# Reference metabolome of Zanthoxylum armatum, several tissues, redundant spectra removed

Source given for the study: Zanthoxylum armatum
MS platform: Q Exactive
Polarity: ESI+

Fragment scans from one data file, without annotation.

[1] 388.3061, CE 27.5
70.0261 | 100; 79.0550 | 53; 137.0597 | 39; 135.0440 | 37; 107.0859 | 33; 109.0649 | 33

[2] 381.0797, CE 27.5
381.0798 | 100; 233.9805 | 2; 143.0015 | 2; 201.0345 | 2; 98.9768 | 2

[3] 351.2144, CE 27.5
351.2144 | 100; 72.0817 | 4; 91.0548 | 2; 93.0704 | 2; 79.0550 | 2; 319.0981 | 2; 81.0705 | 2; 105.0702 | 2; 67.0552 | 2; 133.1021 | 2; 81.0342 | 1; 69.0710 | 1; 107.0859 | 1; 119.0859 | 1; 68.0243 | 1; 215.1115 | 1

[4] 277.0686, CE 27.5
277.0691 | 100; 71.3063 | 19; 272.6053 | 13; 71.1535 | 11; 51.5616 | 11; 121.2212 | 10; 176.6408 | 10; 61.0358 | 9; 193.2894 | 9; 118.6931 | 9

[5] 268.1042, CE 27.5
136.0619 | 100; 268.1041 | 8

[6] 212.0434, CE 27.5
152.0110 | 100; 84.0815 | 59; 194.0329 | 13; 212.0433 | 6

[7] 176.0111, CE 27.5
132.0213 | 100; 176.0112 | 26

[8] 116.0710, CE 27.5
70.0660 | 100; 116.0710 | 15

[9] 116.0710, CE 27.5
70.0660 | 100; 116.0710 | 14

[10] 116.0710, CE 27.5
70.0660 | 100; 116.0710 | 16

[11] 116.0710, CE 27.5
70.0660 | 100; 116.0710 | 14

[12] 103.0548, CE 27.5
103.0548 | 100; 53.0395 | 14; 95.0498 | 11; 77.0395 | 3; 56.9658 | 3; 51.0239 | 1; 87.0449 | 1; 55.0188 | 1; 81.0340 | 1

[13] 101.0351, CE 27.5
59.0613 | 100; 101.0352 | 31; 58.0297 | 14; 60.0454 | 7; 56.0504 | 4; 69.9932 | 3

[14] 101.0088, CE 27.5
56.9657 | 100; 101.0089 | 46; 79.0186 | 44; 83.0150 | 23; 88.0238 | 18; 89.0026 | 17; 70.0133 | 10; 59.0611 | 9; 98.0076 | 8; 55.0550 | 6; 60.9583 | 5; 59.9994 | 4; 59.9617 | 4; 83.0497 | 4; 84.0121 | 3; 55.0187 | 3; 58.9617 | 3
